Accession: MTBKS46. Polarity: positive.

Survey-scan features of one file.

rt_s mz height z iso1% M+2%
432 177.992 5.5e5 - - -
432 174.034 5.4e5 - - -
432 225.091 3.3e5 - - -
432 305.952 2.8e5 - - -
432 193.987 1.4e5 - - -
436 318.125 7.0e5 - - -
436 202.078 6.4e5 - - -
436 159.969 3.8e5 - - -
436 191.095 1.5e5 - - -
439 273.980 3.7e5 - - -
439 185.066 3.3e5 - - -
439 237.091 1.7e5 - - -
442 448.350 6.1e5 - - -
442 172.018 3.6e5 - - -
442 134.987 3.6e5 - - -
442 188.082 2.9e5 - - -
442 220.043 2.8e5 - - -
442 203.059 1.8e5 - - -
445 253.954 3.7e5 - - -
445 262.013 2.3e5 - - -
445 183.078 2.0e5 - - -
445 126.998 1.7e5 - - -
445 159.019 1.3e5 - - -
448 285.154 2.9e5 - - -
448 234.018 2.9e5 - - -
448 303.010 2.6e5 - - -
448 184.969 1.6e5 - - -
448 159.982 1.6e5 - - -
448 170.066 1.6e5 - - -
451 219.018 3.8e5 - - -
454 393.138 4.4e5 - - -
454 259.079 3.8e5 - - -
454 216.045 2.5e5 - - -
454 197.014 2.1e5 - - -
454 113.976 2.1e5 - - -
458 216.028 5.5e5 - - -
458 160.990 5.3e5 - - -
458 188.067 3.5e5 - - -
458 225.091 3.5e5 - - -
458 262.050 2.0e5 - - -
